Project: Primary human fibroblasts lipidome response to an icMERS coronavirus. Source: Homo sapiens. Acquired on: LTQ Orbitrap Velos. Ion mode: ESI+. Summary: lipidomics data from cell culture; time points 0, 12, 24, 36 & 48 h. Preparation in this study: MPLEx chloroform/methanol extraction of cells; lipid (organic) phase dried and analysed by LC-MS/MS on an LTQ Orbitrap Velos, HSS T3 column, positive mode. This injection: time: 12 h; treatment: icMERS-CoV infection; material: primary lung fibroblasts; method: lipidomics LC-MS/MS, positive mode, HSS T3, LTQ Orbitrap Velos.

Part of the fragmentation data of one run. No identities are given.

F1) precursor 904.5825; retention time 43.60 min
M/Z | I
:--- | :---
287.006 | 1000
599.637 | 143
287.944 | 104
816.713 | 77
886.920 | 75
645.707 | 75
743.848 | 42
401.209 | 37
623.139 | 36
309.318 | 35
840.569 | 34
641.510 | 34
461.323 | 32
625.732 | 31
695.347 | 31
480.441 | 31
810.254 | 31
819.600 | 30

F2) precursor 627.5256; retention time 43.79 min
M/Z | I
:--- | :---
340.318 | 1000
341.317 | 599
339.286 | 532
609.599 | 178
611.554 | 136
610.450 | 105
567.457 | 89
271.153 | 77
571.354 | 70
395.486 | 65
533.467 | 62
568.408 | 60
338.287 | 54
144.134 | 45
469.321 | 44
582.385 | 44
591.515 | 41
371.275 | 39
204.192 | 38
321.278 | 37
214.061 | 36
505.406 | 36
265.234 | 35
462.421 | 34
393.204 | 34
300.271 | 34
569.662 | 33
160.124 | 33

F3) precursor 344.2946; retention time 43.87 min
M/Z | I
:--- | :---
254.321 | 1000
327.365 | 573
329.316 | 416
326.122 | 377
272.284 | 186
328.168 | 147
331.339 | 146
165.961 | 120
286.143 | 103
330.315 | 78
324.390 | 78
301.887 | 72
263.108 | 70
254.975 | 67
308.151 | 66
171.086 | 63

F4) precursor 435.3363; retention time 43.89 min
M/Z | I
:--- | :---
391.277 | 1000
419.457 | 161
324.319 | 33
292.149 | 31

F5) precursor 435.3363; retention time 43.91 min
M/Z | I
:--- | :---
277.259 | 1000
276.176 | 987
377.405 | 967
291.285 | 949
323.031 | 892
128.092 | 855
127.074 | 828
141.180 | 668
290.219 | 616
142.130 | 604
289.147 | 506
294.349 | 464
295.306 | 425
143.123 | 406
275.180 | 396
85.091 | 373
321.094 | 327
309.321 | 278
305.258 | 260
99.030 | 237
324.924 | 217
399.422 | 213
379.420 | 201
351.094 | 196
129.156 | 187
109.061 | 181
148.996 | 181
375.422 | 166

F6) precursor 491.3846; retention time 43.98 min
M/Z | I
:--- | :---
473.520 | 1000
446.392 | 364
431.482 | 362
474.429 | 219
482.930 | 123
485.381 | 70
417.366 | 67
406.828 | 63
449.120 | 60
271.187 | 59
447.504 | 55
403.450 | 55
464.170 | 49
293.249 | 48
435.528 | 47
455.464 | 45
138.033 | 44
309.143 | 44
225.160 | 40
195.105 | 37
432.703 | 36
415.462 | 34
355.039 | 34
329.369 | 32
175.081 | 32
237.110 | 32
151.196 | 31
273.207 | 31

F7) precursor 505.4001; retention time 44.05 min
M/Z | I
:--- | :---
351.381 | 1000
208.170 | 548
378.154 | 440
322.729 | 439
339.230 | 406
114.936 | 387
126.092 | 385
145.100 | 343

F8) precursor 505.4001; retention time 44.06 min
M/Z | I
:--- | :---
487.482 | 1000
488.492 | 228
469.496 | 173
445.520 | 144
496.392 | 132
447.477 | 103
497.155 | 93
393.423 | 91
420.248 | 83
123.143 | 75
365.270 | 59
449.377 | 54
271.311 | 52
195.161 | 47
431.345 | 43
428.979 | 42
350.696 | 41
130.124 | 41
371.227 | 40
293.227 | 38
305.251 | 37
388.329 | 37
357.220 | 37
235.106 | 35
283.081 | 35
401.146 | 34
403.352 | 32
208.188 | 31

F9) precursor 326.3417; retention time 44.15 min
M/Z | I
:--- | :---
251.101 | 1000
308.303 | 832
309.287 | 310
267.242 | 177
284.341 | 125
132.143 | 81
280.350 | 77
200.096 | 76
241.175 | 72
141.130 | 62
174.862 | 59
123.053 | 55
242.066 | 53
266.202 | 52
127.026 | 47
299.305 | 44
238.066 | 43
244.053 | 39
154.091 | 39
149.174 | 38
281.262 | 38
98.997 | 35
294.289 | 35
133.070 | 33
282.711 | 33
310.017 | 33
170.151 | 32
236.151 | 30

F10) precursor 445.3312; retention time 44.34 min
M/Z | I
:--- | :---
429.078 | 1000
307.207 | 736
139.062 | 663
289.212 | 467
287.125 | 377
141.184 | 350
189.178 | 159
305.277 | 115
85.106 | 84
99.032 | 83
341.056 | 52
437.139 | 46
177.138 | 45
148.974 | 39

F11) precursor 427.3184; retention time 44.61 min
M/Z | I
:--- | :---
409.302 | 1000
269.174 | 937
315.361 | 303
287.275 | 302
410.339 | 259
391.400 | 216
128.971 | 214
185.158 | 150
368.716 | 139
203.193 | 129
217.139 | 125
259.161 | 118
111.029 | 118
381.450 | 106
367.012 | 83
369.366 | 67
183.062 | 61
193.179 | 61
229.148 | 61
353.146 | 56
384.818 | 55
283.218 | 51
341.962 | 51
313.286 | 45
267.284 | 42
380.429 | 39
251.202 | 39
195.171 | 39

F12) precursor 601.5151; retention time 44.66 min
M/Z | I
:--- | :---
314.347 | 1000
313.251 | 706
315.359 | 660
583.615 | 403
339.328 | 385
345.348 | 289
584.620 | 223
265.276 | 138
593.202 | 120
270.266 | 93
271.279 | 90
527.626 | 86
565.679 | 85
526.814 | 84
263.270 | 76
470.555 | 74
245.253 | 70
154.008 | 66
149.142 | 60
161.072 | 53
177.076 | 50
510.609 | 47
327.340 | 47
541.451 | 46
175.042 | 45
165.066 | 44
353.335 | 42
201.250 | 42

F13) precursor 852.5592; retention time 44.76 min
M/Z | I
:--- | :---
765.570 | 1000
766.684 | 179
793.897 | 124
834.717 | 104
773.377 | 57
415.264 | 50
667.746 | 48
758.799 | 46
786.651 | 45
781.514 | 45
808.771 | 41
754.709 | 34
831.112 | 33
794.729 | 33
742.444 | 32
665.687 | 32

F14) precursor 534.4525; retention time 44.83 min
M/Z | I
:--- | :---
516.486 | 1000
517.479 | 350
525.767 | 285
489.475 | 181
460.457 | 113
414.265 | 112
474.426 | 109
449.231 | 106
498.963 | 97
313.259 | 96
502.597 | 92
459.350 | 81
447.167 | 80
227.113 | 78
417.687 | 77
484.425 | 77
458.493 | 76
506.403 | 74
253.225 | 71
265.289 | 67
471.419 | 65
496.437 | 59
388.424 | 59
307.242 | 56
490.750 | 55
465.846 | 54
219.083 | 52
453.378 | 51

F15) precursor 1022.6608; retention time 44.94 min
M/Z | I
:--- | :---
518.616 | 1000
1003.993 | 644
1004.842 | 626
536.520 | 456
860.690 | 352
959.664 | 334
935.473 | 315
938.114 | 282
1013.552 | 273
911.210 | 265
932.412 | 262
680.722 | 231
843.024 | 221
963.657 | 201
865.976 | 176
667.761 | 166
949.511 | 150
758.265 | 147
985.576 | 136
684.130 | 128
776.512 | 125
936.443 | 120
780.718 | 117
533.254 | 113
879.553 | 109
903.537 | 106
947.022 | 105
623.435 | 104

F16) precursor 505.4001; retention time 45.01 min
M/Z | I
:--- | :---
487.593 | 1000
445.334 | 153
447.408 | 128
496.208 | 76
446.394 | 72
469.574 | 71
429.351 | 57
351.268 | 55
449.668 | 54
488.537 | 51
377.412 | 50
418.044 | 44
273.291 | 42
141.091 | 41
443.678 | 38
417.189 | 38
402.959 | 38
251.299 | 37
497.582 | 35
461.475 | 33
383.836 | 32
479.176 | 32
359.312 | 31
391.451 | 31
419.347 | 30
432.506 | 30
201.123 | 30

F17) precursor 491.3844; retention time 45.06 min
M/Z | I
:--- | :---
473.473 | 1000
446.397 | 236
483.148 | 128
474.549 | 99
445.703 | 94
270.145 | 86
393.394 | 65
484.124 | 46
239.093 | 43
435.510 | 38
189.088 | 34
301.277 | 33

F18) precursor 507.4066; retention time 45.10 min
M/Z | I
:--- | :---
489.459 | 1000
490.341 | 284
447.390 | 194
451.348 | 175
448.370 | 139
461.417 | 115
449.452 | 81
297.363 | 74
409.380 | 69
495.403 | 68
471.369 | 61
323.301 | 61
181.130 | 59
498.521 | 56
433.353 | 49
256.256 | 48
463.314 | 48
335.365 | 48
258.919 | 46
309.251 | 43
381.456 | 41
215.182 | 41
369.187 | 41
437.494 | 40
153.035 | 39
345.160 | 38
194.126 | 38
367.276 | 38

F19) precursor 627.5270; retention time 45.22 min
M/Z | I
:--- | :---
340.336 | 1000
341.340 | 644
339.381 | 529
270.236 | 83
269.206 | 43
609.623 | 42
271.282 | 41
345.383 | 35
342.322 | 34
344.259 | 30

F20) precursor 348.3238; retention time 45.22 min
M/Z | I
:--- | :---
348.326 | 1000
261.985 | 46
146.817 | 46
181.872 | 44

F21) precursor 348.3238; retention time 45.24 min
M/Z | I
:--- | :---
330.386 | 1000
331.400 | 355
303.216 | 333
313.302 | 309
314.289 | 252
154.169 | 236
99.087 | 180
124.162 | 140
261.092 | 124
191.088 | 109
290.189 | 101
193.150 | 93
231.202 | 91
307.125 | 84
150.106 | 72
302.262 | 64

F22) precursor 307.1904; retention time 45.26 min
M/Z | I
:--- | :---
148.979 | 1000
166.971 | 646
289.263 | 246
141.152 | 207
71.065 | 88

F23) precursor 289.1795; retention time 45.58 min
M/Z | I
:--- | :---
106.054 | 1000
271.202 | 460
272.149 | 432
253.211 | 423
255.240 | 354
177.172 | 244
257.174 | 233
219.165 | 222
258.169 | 205
246.998 | 197
106.993 | 194
231.055 | 180
232.295 | 174
229.224 | 168
183.168 | 164
197.047 | 158
135.082 | 154
88.117 | 135
149.025 | 128
114.087 | 120
233.272 | 108
261.029 | 101
175.159 | 73
159.082 | 71
109.077 | 66
165.145 | 58
89.102 | 57
203.086 | 54

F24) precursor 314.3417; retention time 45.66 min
M/Z | I
:--- | :---
296.295 | 1000
272.285 | 32

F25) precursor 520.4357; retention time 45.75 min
M/Z | I
:--- | :---
503.346 | 1000
502.585 | 810
447.466 | 178
478.474 | 154
512.202 | 150
460.410 | 120
485.552 | 99
492.560 | 89
439.072 | 81
476.484 | 72
210.118 | 63
475.707 | 58
434.999 | 58
474.425 | 56
501.733 | 53
390.352 | 50
354.245 | 50
484.507 | 49
394.466 | 48
504.083 | 46
385.226 | 43
397.368 | 43
155.073 | 42
264.313 | 41
240.037 | 41
445.512 | 41
457.087 | 39
314.239 | 38

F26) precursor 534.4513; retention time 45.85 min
M/Z | I
:--- | :---
516.626 | 1000
517.558 | 496
447.381 | 369
467.279 | 229
471.654 | 112
199.204 | 102
439.208 | 100
526.455 | 88
498.993 | 76
489.059 | 72
313.275 | 67
475.501 | 64
346.164 | 59
461.424 | 58
448.910 | 57
478.431 | 56
476.584 | 55
310.247 | 55
307.676 | 54
265.209 | 53
250.292 | 47
363.272 | 46
306.272 | 44
408.062 | 43
347.344 | 38
477.431 | 37
502.615 | 33
348.406 | 33

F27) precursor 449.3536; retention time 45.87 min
M/Z | I
:--- | :---
291.159 | 1000
141.063 | 979
290.190 | 959
142.071 | 870
309.203 | 721
308.224 | 595
85.047 | 446
289.182 | 426
431.401 | 335
99.037 | 295
143.055 | 204
86.069 | 203
307.238 | 168
149.022 | 75
83.051 | 43
149.958 | 40
391.357 | 38
87.084 | 31

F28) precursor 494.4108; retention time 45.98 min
M/Z | I
:--- | :---
439.202 | 1000
158.807 | 419
327.917 | 362
158.204 | 355
134.834 | 339
174.878 | 322

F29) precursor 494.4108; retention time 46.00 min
M/Z | I
:--- | :---
449.453 | 1000
476.498 | 106
477.528 | 77

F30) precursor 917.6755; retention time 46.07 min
M/Z | I
:--- | :---
470.372 | 1000
471.367 | 648
469.374 | 636
286.926 | 100

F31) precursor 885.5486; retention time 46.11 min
M/Z | I
:--- | :---
625.554 | 1000
800.568 | 196
798.560 | 103
867.558 | 102
603.592 | 68
700.574 | 64
283.017 | 44
799.767 | 39
855.859 | 37
285.047 | 36
827.569 | 32
620.275 | 31
869.549 | 30

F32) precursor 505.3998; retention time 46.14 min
M/Z | I
:--- | :---
487.495 | 1000
265.223 | 141
459.459 | 125
469.504 | 97
475.755 | 92
485.175 | 72
375.333 | 70
235.171 | 69
417.818 | 62
431.670 | 62
447.427 | 62
434.326 | 60
350.141 | 54
209.172 | 52
486.492 | 44
377.337 | 42
361.232 | 39
460.664 | 37
111.086 | 36
346.103 | 34
263.078 | 33
458.117 | 31
462.492 | 30

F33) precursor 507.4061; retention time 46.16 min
M/Z | I
:--- | :---
489.474 | 1000
448.448 | 148
447.462 | 140
461.469 | 126
490.593 | 113
409.315 | 97
242.929 | 89
132.126 | 83
449.497 | 67
224.978 | 66
462.495 | 61
433.467 | 59
471.538 | 59
451.238 | 54
253.152 | 46
495.445 | 41
393.443 | 39
477.210 | 38
229.154 | 37
251.292 | 36
195.086 | 36
407.413 | 34
419.303 | 33
223.019 | 33
337.246 | 33
271.148 | 32
241.010 | 31

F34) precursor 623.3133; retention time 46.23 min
M/Z | I
:--- | :---
606.229 | 1000
267.259 | 582
322.017 | 317
604.620 | 73
567.528 | 45
371.171 | 31

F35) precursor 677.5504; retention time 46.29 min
M/Z | I
:--- | :---
184.074 | 1000
185.077 | 283
186.078 | 122

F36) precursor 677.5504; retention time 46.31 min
M/Z | I
:--- | :---
184.023 | 1000
185.002 | 321
659.668 | 147
186.006 | 138

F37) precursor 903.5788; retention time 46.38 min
M/Z | I
:--- | :---
287.048 | 1000
819.679 | 236
842.605 | 166
887.903 | 132
782.541 | 108
886.679 | 102
719.789 | 88
269.028 | 83
469.512 | 82
860.390 | 73
844.830 | 73
841.711 | 71
309.218 | 67
864.675 | 62
463.395 | 60
868.752 | 60
666.687 | 58
861.652 | 57
845.787 | 53
878.332 | 52
862.620 | 52
818.609 | 51
748.895 | 50
830.751 | 50
648.936 | 47
353.395 | 47
592.204 | 47
714.063 | 47

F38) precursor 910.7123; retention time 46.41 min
M/Z | I
:--- | :---
650.589 | 1000
282.966 | 623
649.671 | 344
651.608 | 320
628.744 | 213
826.457 | 181
283.999 | 130
892.628 | 66
893.745 | 55
668.725 | 49
628.022 | 44
823.677 | 44

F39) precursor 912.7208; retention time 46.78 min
M/Z | I
:--- | :---
652.617 | 1000
827.689 | 397
894.692 | 172
541.583 | 147
639.666 | 147
825.521 | 147
854.687 | 143
853.469 | 132
651.840 | 130
895.710 | 129
697.576 | 128
681.492 | 106
656.330 | 99
193.999 | 83
450.442 | 82
670.673 | 82
268.106 | 82
824.758 | 79
630.166 | 78
547.397 | 78
428.978 | 76
772.864 | 73
403.327 | 72
773.524 | 67
828.680 | 65
744.860 | 65
887.184 | 63
870.754 | 61

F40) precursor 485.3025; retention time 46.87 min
M/Z | I
:--- | :---
467.436 | 1000
468.454 | 522
429.317 | 335
427.385 | 200
466.429 | 195
425.342 | 185
449.540 | 136
193.142 | 96
443.530 | 89
476.269 | 88
469.460 | 77
280.246 | 75
123.074 | 72
359.207 | 71
432.783 | 69
411.408 | 69
298.274 | 67
400.161 | 67
348.991 | 57
453.652 | 56
285.102 | 56
221.274 | 54
239.113 | 49
454.753 | 48
476.966 | 48
235.110 | 47
163.032 | 46
127.171 | 46

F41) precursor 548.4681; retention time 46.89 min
M/Z | I
:--- | :---
530.575 | 1000
531.574 | 418
489.426 | 392
539.956 | 336
264.236 | 313
512.527 | 260
503.210 | 257
313.310 | 252
348.306 | 249
490.495 | 216
305.226 | 199
306.245 | 177
516.532 | 168
493.435 | 121
422.203 | 114
488.482 | 114
506.361 | 103
474.502 | 93
507.597 | 82
478.514 | 81
308.291 | 81
447.441 | 71
452.321 | 65
532.299 | 64
253.268 | 62
450.504 | 59
492.431 | 58
449.536 | 57

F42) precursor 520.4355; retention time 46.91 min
M/Z | I
:--- | :---
503.518 | 1000
502.546 | 717
447.500 | 440
485.710 | 148
511.487 | 110
152.114 | 92
394.404 | 92
484.788 | 92
512.438 | 80
460.739 | 79
298.270 | 76
165.181 | 61
436.341 | 59
477.482 | 57
458.524 | 57
357.271 | 56
461.529 | 55
446.133 | 50
320.381 | 45
224.185 | 42
474.515 | 41
312.377 | 39
182.064 | 38
457.272 | 38
252.186 | 37
138.044 | 36
392.311 | 36
504.273 | 36

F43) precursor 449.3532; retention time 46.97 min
M/Z | I
:--- | :---
290.200 | 1000
291.149 | 987
141.031 | 796
142.069 | 638
289.227 | 421
85.044 | 291
99.057 | 226
309.246 | 191
143.069 | 181
308.199 | 146
86.117 | 124
431.460 | 119
100.032 | 92
307.192 | 45
148.989 | 43
288.352 | 41
391.483 | 32

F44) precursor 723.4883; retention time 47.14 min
M/Z | I
:--- | :---
538.609 | 1000
665.571 | 983
625.541 | 671
706.534 | 500
705.674 | 437
664.478 | 432
183.967 | 375
599.756 | 335
537.551 | 170
364.444 | 139
469.422 | 132
608.677 | 109
177.054 | 105
626.803 | 94
678.402 | 90
267.244 | 89
663.232 | 82
346.132 | 71
185.061 | 69
199.200 | 68
649.462 | 66
228.253 | 66
383.240 | 66
311.118 | 65
667.587 | 61
445.273 | 60
688.655 | 59
370.286 | 54

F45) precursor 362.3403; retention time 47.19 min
M/Z | I
:--- | :---
344.230 | 1000
334.378 | 364
319.350 | 281
307.128 | 266
263.250 | 241
345.175 | 221
169.081 | 211
336.944 | 207
317.287 | 179
250.214 | 133
241.234 | 131
167.043 | 124
185.087 | 123
120.990 | 117
315.213 | 92
133.021 | 90
234.113 | 89
270.255 | 89
302.222 | 82
245.295 | 79
251.924 | 69
182.956 | 64
246.177 | 63
248.092 | 61
258.324 | 54
221.149 | 48
180.945 | 46
204.145 | 36

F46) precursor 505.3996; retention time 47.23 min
M/Z | I
:--- | :---
487.593 | 1000
213.220 | 216
488.548 | 138
249.163 | 124
479.900 | 115
459.725 | 111
417.916 | 106
335.225 | 103
445.414 | 94
344.130 | 85
225.160 | 81
195.097 | 67
223.153 | 59
371.377 | 58
132.888 | 57
407.405 | 57
443.540 | 55
432.520 | 45
357.280 | 45
251.209 | 43
477.562 | 39
339.390 | 37
337.413 | 36
255.284 | 34
311.055 | 34
451.512 | 33
151.172 | 33
475.336 | 32

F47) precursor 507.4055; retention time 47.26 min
M/Z | I
:--- | :---
489.527 | 1000
462.482 | 199
448.500 | 161
451.446 | 153
447.418 | 143
461.523 | 97
471.563 | 94
490.442 | 82
253.124 | 51
271.130 | 46
350.339 | 43
445.455 | 41
465.651 | 38
225.069 | 37
449.551 | 35
495.494 | 34
419.512 | 34
243.086 | 32
365.437 | 31
395.099 | 31
486.297 | 30
349.265 | 30

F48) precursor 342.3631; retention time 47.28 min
M/Z | I
:--- | :---
282.294 | 1000
342.363 | 907

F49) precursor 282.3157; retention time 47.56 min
M/Z | I
:--- | :---
265.218 | 1000
264.253 | 328
222.159 | 197
165.143 | 124
223.242 | 110
167.172 | 104
224.147 | 96
150.871 | 94
266.144 | 81
149.129 | 75
180.146 | 66
209.184 | 55
208.194 | 54
207.255 | 54
125.081 | 48
226.237 | 46
156.080 | 45
206.093 | 42
191.135 | 41
137.830 | 41
237.137 | 39
137.048 | 38
139.127 | 35
238.246 | 34
252.271 | 34
100.082 | 33
187.048 | 32

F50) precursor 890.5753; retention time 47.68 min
M/Z | I
:--- | :---
803.853 | 1000
831.714 | 987
832.677 | 977
830.721 | 941
872.861 | 735
872.243 | 649
730.737 | 611
584.768 | 544
723.747 | 521
812.763 | 505
630.667 | 494
805.522 | 469
824.739 | 464
705.974 | 451
604.775 | 414
859.668 | 381
806.558 | 364
767.468 | 348
838.298 | 323
722.464 | 322
802.653 | 322
828.188 | 315
610.560 | 308
639.204 | 289
649.640 | 276
573.498 | 274
748.521 | 271
847.120 | 259

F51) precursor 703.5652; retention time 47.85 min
M/Z | I
:--- | :---
184.021 | 1000
185.019 | 326
685.627 | 145
186.042 | 114
